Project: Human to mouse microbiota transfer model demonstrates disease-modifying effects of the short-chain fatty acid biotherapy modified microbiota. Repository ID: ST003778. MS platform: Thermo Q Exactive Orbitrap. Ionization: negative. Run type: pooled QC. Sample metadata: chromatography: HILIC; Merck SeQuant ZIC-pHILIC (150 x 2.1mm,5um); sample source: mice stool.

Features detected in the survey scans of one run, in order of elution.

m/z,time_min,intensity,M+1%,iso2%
156.0776,9.92,3.2e5,-,-
381.1653,9.92,2.7e5,-,-
275.0770,9.94,8.6e5,-,-
123.0449,9.94,6.2e5,-,-
249.0071,9.94,4.1e5,-,-
237.0876,9.94,4.0e5,-,-
192.0665,9.94,3.9e5,-,-
530.1279,9.94,3.6e5,-,-
397.1253,9.94,3.3e5,-,-
334.0597,9.94,3.1e5,-,-
569.1117,9.94,2.8e5,-,-
111.0450,9.94,2.7e5,-,-
174.0986,9.95,2.4e6,-,-
240.0875,9.95,2.1e6,-,-
214.0448,9.95,5.2e5,-,-
263.0228,9.95,4.1e5,-,-
275.1016,9.97,6.9e5,-,-
465.1504,9.97,4.0e5,-,-
493.0985,9.97,3.9e5,-,-
114.0194,9.97,3.2e5,-,-
245.1392,9.98,2.7e6,15,-
122.0659,9.98,9.0e5,-,-
193.0503,9.98,8.6e5,-,-
167.0347,9.98,8.4e5,-,-
129.0192,9.98,5.3e5,-,-
408.1151,9.98,5.2e5,-,-
204.9809,9.98,4.7e5,-,-
196.9925,9.98,4.0e5,-,-
309.1453,9.98,3.5e5,-,-
397.1599,9.98,3.0e5,-,-
181.0620,9.98,2.8e5,-,-
324.0807,9.98,2.7e5,-,-
201.1130,10.00,1.5e6,-,-
412.0540,10.00,4.3e5,-,-
327.1178,10.00,3.4e5,-,-
274.1288,10.00,3.2e5,-,-
424.2084,10.00,2.7e5,-,-
205.0505,10.00,2.7e5,-,-
158.0456,10.01,9.5e5,-,-
336.1084,10.01,4.8e5,-,-
270.0614,10.01,3.6e5,-,-
207.0227,10.01,3.5e5,-,-
228.0510,10.01,2.9e5,-,-
513.0903,10.01,2.8e5,-,-
387.1078,10.03,1.5e6,-,-
323.0770,10.03,1.4e6,-,-
410.0754,10.03,1.3e6,-,-
659.3313,10.03,5.5e5,-,-
432.1220,10.03,3.5e5,-,-
268.9967,10.03,3.0e5,-,-
265.1189,10.04,1.6e6,-,-
198.0770,10.04,1.5e6,-,-
174.0405,10.04,9.8e5,-,-
202.1071,10.04,7.5e5,-,-
245.0776,10.04,4.7e5,-,-
495.1184,10.04,4.6e5,-,-
248.1135,10.06,4.6e5,-,-
243.0981,10.06,4.0e5,-,-
351.1189,10.06,2.9e5,-,-
228.9784,10.08,1.3e6,-,-
388.1134,10.08,3.8e5,-,-
173.5396,10.08,3.8e5,-,-
421.1616,10.08,3.2e5,-,-
296.1134,10.08,2.7e5,-,-
331.1019,10.09,9.1e5,-,-
379.1504,10.09,6.3e5,-,-
337.1402,10.09,3.8e5,-,-
185.1056,10.09,2.6e5,-,-
236.0777,10.11,1.0e6,-,-
149.0717,10.11,7.6e5,-,-
347.1242,10.11,4.5e5,-,-
206.9763,10.12,9.3e5,-,-
201.0512,10.12,7.5e5,-,-
294.0980,10.12,4.1e5,-,-
116.0351,10.12,3.4e5,-,-
373.1120,10.12,3.1e5,-,-
292.0822,10.14,5.2e5,-,-
348.1285,10.14,3.8e5,-,-
357.1299,10.14,2.9e5,-,-
244.0823,10.15,2.1e6,-,-
280.0833,10.15,5.0e5,-,-
276.0728,10.15,3.6e5,-,-
162.0558,10.15,3.3e5,-,-
219.1750,10.15,2.8e5,-,-
395.1441,10.15,2.7e5,-,-
157.0129,10.17,9.0e5,-,-
257.1140,10.17,5.7e5,-,-
339.1181,10.17,5.1e5,-,-
323.1255,10.17,3.3e5,-,-
327.1310,10.18,5.3e5,-,-
87.0081,10.18,4.5e5,-,-
186.0488,10.18,4.0e5,-,-
538.1256,10.18,3.6e5,-,-
305.1161,10.18,3.3e5,-,-
237.0404,10.18,3.2e5,-,-
136.0398,10.18,2.9e5,-,-
230.0665,10.20,9.2e5,-,-
273.0380,10.20,8.1e5,-,-
319.1026,10.20,3.8e5,-,-
797.1545,10.20,3.4e5,-,-
352.1029,10.20,2.9e5,-,-
122.0610,10.20,2.8e5,-,-
267.0176,10.21,7.5e5,-,-
359.1457,10.21,3.3e5,-,-
466.1549,10.21,3.2e5,-,-
151.0398,10.23,2.3e6,-,-
290.1244,10.23,6.4e5,-,-
288.0815,10.23,5.9e5,-,-
141.0191,10.23,5.7e5,-,-
177.0765,10.23,3.5e5,-,-
350.1353,10.23,3.2e5,-,-
303.1201,10.23,2.9e5,-,-
140.0351,10.23,2.7e5,-,-
228.0987,10.24,2.2e6,-,-
273.1815,10.24,6.1e5,-,-
147.0661,10.24,5.5e5,-,-
87.0083,10.24,5.4e5,-,-
223.0821,10.24,4.7e5,-,-
154.0142,10.24,3.3e5,-,-
367.1490,10.24,2.9e5,-,-
194.0821,10.24,2.7e5,-,-
235.0820,10.26,2.8e6,-,-
201.0403,10.26,2.1e6,-,-
220.0724,10.26,1.6e6,-,-
196.0720,10.26,8.9e5,-,-
112.0514,10.26,6.1e5,-,-
248.0656,10.26,3.7e5,-,-
421.1293,10.26,3.1e5,-,-
209.0472,10.26,3.0e5,-,-
122.9673,10.26,2.8e5,-,-
438.1616,10.27,6.9e5,-,-
282.1211,10.27,6.9e5,-,-
539.1390,10.27,6.6e5,-,-
213.0322,10.27,4.5e5,-,-
270.0731,10.27,4.1e5,-,-
431.0834,10.27,4.1e5,-,-
187.0245,10.27,3.5e5,-,-
249.0613,10.29,3.0e6,-,-
110.0358,10.29,1.6e6,-,-
202.0564,10.29,1.4e6,-,-
172.0246,10.29,6.2e5,-,-
149.0816,10.29,5.9e5,-,-
384.0759,10.29,4.3e5,-,-
267.0983,10.29,4.0e5,-,-
174.0031,10.29,3.8e5,-,-
301.1046,10.29,3.7e5,-,-
140.0713,10.29,3.4e5,-,-
429.1595,10.29,3.3e5,-,-
380.0961,10.29,3.2e5,-,-
213.0075,10.30,8.8e5,-,-
247.0931,10.30,8.7e5,-,-
480.1701,10.30,4.6e5,-,-
388.1216,10.30,3.9e5,-,-
159.0660,10.30,3.7e5,-,-
363.1074,10.30,3.3e5,-,-
474.1601,10.30,3.3e5,-,-
219.0870,10.30,3.2e5,-,-
226.0943,10.30,2.7e5,-,-
91.0398,10.32,1.8e6,-,-
330.1042,10.32,1.2e6,-,-
396.1283,10.32,9.6e5,-,-
135.0661,10.32,9.6e5,-,-
265.0931,10.32,7.7e5,-,-
273.0970,10.32,3.6e5,-,-
433.1130,10.32,3.1e5,-,-
201.9958,10.32,2.7e5,-,-
239.0669,10.33,2.9e6,10,-
176.0464,10.33,8.2e5,-,-
363.1412,10.33,8.1e5,-,-
449.1289,10.33,4.1e5,-,-
379.1246,10.33,3.5e5,-,-
202.0403,10.35,1.7e6,-,-
307.1297,10.35,1.0e6,-,-
231.1237,10.35,8.2e5,-,-
570.1354,10.35,8.0e5,-,-
307.0841,10.35,8.0e5,-,-
326.1092,10.35,7.0e5,-,-
153.0390,10.35,6.8e5,-,-
246.0874,10.35,5.0e5,-,-
210.0881,10.35,4.9e5,-,-
508.1654,10.35,4.2e5,-,-
155.0823,10.35,4.2e5,-,-
100.0402,10.35,3.9e5,-,-
215.0663,10.35,3.8e5,-,-
395.0965,10.35,2.9e5,-,-
143.0347,10.36,1.4e6,-,-
317.1360,10.36,1.3e6,-,-
157.0504,10.36,1.2e6,-,-
263.0773,10.36,1.1e6,-,-
245.0299,10.36,6.9e5,-,-
417.1504,10.36,5.7e5,-,-
265.0679,10.36,5.5e5,-,-
286.0542,10.36,5.0e5,-,-
328.1021,10.36,4.3e5,-,-
413.1614,10.36,4.1e5,-,-
401.1072,10.36,3.3e5,-,-
429.1980,10.36,3.2e5,-,-
181.0365,10.38,1.5e6,-,-
253.1306,10.38,4.9e5,-,-
150.5806,10.38,2.7e5,-,-
195.0660,10.39,4.7e5,-,-
158.0640,10.39,3.9e5,-,-
273.0807,10.39,3.5e5,-,-
391.1221,10.39,2.7e5,-,-
164.0477,10.41,2.7e6,29,-
385.0918,10.41,7.4e5,-,-
271.1020,10.41,6.5e5,-,-
473.1773,10.41,4.3e5,-,-
289.1651,10.41,4.2e5,-,-
173.0102,10.41,4.0e5,-,-
315.1196,10.41,3.8e5,-,-
232.0723,10.41,3.1e5,-,-
317.0859,10.41,2.7e5,-,-
277.0382,10.42,6.3e5,-,-
153.0302,10.42,5.3e5,-,-
186.0406,10.42,4.3e5,-,-
327.0924,10.42,3.5e5,-,-
215.0754,10.42,3.4e5,-,-
393.1508,10.42,2.8e5,-,-
297.1088,10.44,2.3e6,-,-
285.1089,10.44,1.7e6,-,-
284.0435,10.44,9.2e5,-,-
287.1026,10.44,8.1e5,-,-
152.0355,10.44,7.1e5,-,-
334.1139,10.44,6.3e5,-,-
314.0875,10.44,4.7e5,-,-
218.1114,10.44,4.6e5,-,-
369.1414,10.44,3.9e5,-,-
108.0452,10.44,3.4e5,-,-
317.1222,10.44,2.7e5,-,-
320.0773,10.45,1.3e6,-,-
191.0126,10.45,7.2e5,-,-
399.1513,10.45,6.5e5,-,-
288.0854,10.45,4.5e5,-,-
263.0225,10.45,4.4e5,-,-
177.0765,10.45,3.9e5,-,-
87.0449,10.45,3.3e5,-,-
194.0456,10.47,2.1e6,-,-
202.0915,10.47,1.9e6,-,-
202.0563,10.47,1.7e6,-,-
205.0350,10.47,1.3e6,-,-
314.1544,10.47,8.1e5,-,-
321.1088,10.47,5.9e5,-,-
329.1342,10.47,5.9e5,-,-
251.0225,10.47,4.0e5,-,-
258.1455,10.47,3.9e5,-,-
549.1107,10.47,3.7e5,-,-
338.0888,10.47,3.3e5,-,-
767.1434,10.47,3.3e5,-,-
303.1198,10.47,2.8e5,-,-
202.0460,10.48,1.5e6,-,-
383.0690,10.48,9.8e5,-,-
338.1098,10.48,6.3e5,-,-
159.5349,10.48,5.5e5,-,-
465.2343,10.48,4.4e5,-,-
192.0875,10.48,4.4e5,-,-
527.1579,10.48,3.9e5,-,-
291.0178,10.48,3.3e5,-,-
216.0596,10.48,3.2e5,-,-
225.1242,10.48,3.2e5,-,-
339.1545,10.48,2.9e5,-,-
397.1315,10.48,2.7e5,-,-
227.0030,10.50,3.0e6,-,-
173.0564,10.50,2.3e6,-,-
396.1884,10.50,1.4e6,-,-
127.0398,10.50,1.3e6,-,-
155.0347,10.50,9.9e5,-,-
134.0488,10.50,9.6e5,-,-
490.1550,10.50,5.3e5,-,-
307.0488,10.50,4.1e5,-,-
428.0864,10.51,1.1e6,-,-
202.0973,10.51,1.0e6,-,-
368.1456,10.51,6.5e5,-,-
253.1022,10.51,4.7e5,-,-
464.1337,10.51,4.0e5,-,-
168.0663,10.51,3.7e5,-,-
325.1021,10.51,3.7e5,-,-
346.1139,10.51,3.5e5,-,-
122.9673,10.51,3.2e5,-,-
343.1011,10.51,3.0e5,-,-
224.0537,10.53,2.7e6,-,-
283.0941,10.53,2.6e6,-,-
455.1779,10.53,1.1e6,-,-
342.1305,10.53,6.9e5,-,-
180.0442,10.53,6.9e5,-,-
230.1141,10.53,5.3e5,-,-
248.1226,10.53,3.8e5,-,-
282.0970,10.53,3.7e5,-,-
185.0641,10.53,3.4e5,-,-
151.0259,10.53,3.2e5,-,-
739.4931,10.53,2.9e5,-,-
278.1239,10.54,1.7e6,-,-
526.1771,10.54,1.5e6,-,-
181.5717,10.54,8.6e5,-,-
173.0454,10.54,8.5e5,-,-
191.0199,10.54,5.7e5,-,-
403.1231,10.54,4.9e5,-,-
478.1117,10.54,4.7e5,-,-
351.1554,10.54,3.9e5,-,-
245.0774,10.54,3.9e5,-,-
274.0465,10.54,3.9e5,-,-
429.1981,10.54,3.4e5,-,-
424.1403,10.54,3.2e5,-,-
402.1382,10.54,2.8e5,-,-
366.1399,10.56,1.5e6,-,-
114.0194,10.56,8.5e5,-,-
180.0524,10.56,6.1e5,-,-
311.1243,10.56,4.9e5,-,-
141.0555,10.56,4.2e5,-,-
213.0770,10.56,3.8e5,-,-
367.1144,10.56,3.7e5,-,-
122.0245,10.56,3.0e5,-,-
184.0612,10.57,2.6e6,-,-
94.9804,10.57,2.1e6,-,-
121.0580,10.57,8.3e5,-,-
201.0513,10.57,8.3e5,-,-
387.1399,10.57,8.3e5,-,-
364.1246,10.57,8.2e5,-,-
173.0928,10.57,8.1e5,-,-
199.0974,10.57,5.7e5,-,-
777.2637,10.57,5.1e5,-,-
229.1078,10.57,4.8e5,-,-
432.1490,10.57,4.6e5,-,-
103.0398,10.57,4.6e5,-,-
184.0327,10.57,4.5e5,-,-
153.9978,10.57,3.4e5,-,-
273.1337,10.57,3.3e5,-,-
171.0296,10.57,3.3e5,-,-
348.1288,10.57,2.8e5,-,-
406.1546,10.59,2.7e6,25,-
204.0510,10.59,2.6e6,-,-
181.0867,10.59,1.3e6,-,-
407.1295,10.59,1.2e6,-,-
87.0086,10.59,6.7e5,-,-
399.0821,10.59,5.5e5,-,-
413.1644,10.59,5.4e5,-,-
383.5701,10.59,5.3e5,-,-
427.1319,10.59,5.0e5,-,-
444.1861,10.59,3.7e5,-,-
328.1516,10.59,3.6e5,-,-
394.1347,10.59,3.6e5,-,-
355.0814,10.59,2.9e5,-,-
243.1235,10.60,2.2e6,-,-
120.0502,10.60,1.4e6,-,-
370.0593,10.60,1.3e6,-,-
331.0125,10.60,1.2e6,-,-
243.0173,10.60,1.2e6,-,-
345.0794,10.60,5.9e5,-,-
288.0830,10.60,4.7e5,-,-
250.0721,10.60,3.7e5,-,-
243.0983,10.60,3.4e5,-,-
149.0453,10.62,1.7e6,-,-
295.1033,10.62,4.4e5,-,-
441.1024,10.62,4.1e5,-,-
268.0447,10.62,3.5e5,-,-
317.0852,10.62,3.5e5,-,-
362.1159,10.62,3.4e5,-,-
223.0820,10.62,3.0e5,-,-
162.0769,10.64,1.3e6,-,-
268.0584,10.64,9.2e5,-,-
197.1180,10.64,6.2e5,-,-
294.0839,10.64,4.0e5,-,-
333.0276,10.64,4.0e5,-,-
262.0364,10.64,3.2e5,-,-
184.9676,10.64,2.9e5,-,-
537.1237,10.65,1.6e6,33,-
244.1280,10.65,4.4e5,-,-
235.0454,10.65,2.7e5,-,-
167.0017,10.67,2.6e6,-,-
365.1342,10.67,8.9e5,-,-
162.0487,10.67,5.1e5,-,-
241.1204,10.67,4.0e5,-,-
238.0719,10.68,1.6e6,-,-
237.0982,10.68,1.1e6,-,-
185.0565,10.68,9.8e5,-,-
306.1191,10.68,8.7e5,-,-
259.0455,10.68,6.2e5,-,-
376.1600,10.68,4.7e5,-,-
297.0354,10.68,4.1e5,-,-
418.0801,10.68,3.9e5,-,-
314.0875,10.68,3.7e5,-,-
237.0612,10.70,1.3e6,-,-
530.1498,10.70,1.2e6,-,-
327.1193,10.70,9.5e5,-,-
206.1020,10.70,8.4e5,-,-
108.0503,10.70,4.3e5,-,-
217.0820,10.70,3.8e5,-,-
215.1029,10.70,3.6e5,-,-
112.0402,10.70,3.2e5,-,-
221.0122,10.71,1.1e6,-,-
258.0611,10.71,8.2e5,-,-
579.1452,10.71,7.8e5,-,-
239.1032,10.71,4.0e5,-,-
257.1138,10.71,3.7e5,-,-
341.1467,10.73,2.7e6,20,-
595.1293,10.73,1.5e6,-,-
303.0716,10.73,1.3e6,-,-
339.0716,10.74,1.1e6,-,-
239.0227,10.74,9.1e5,-,-
134.0607,10.74,7.3e5,-,-
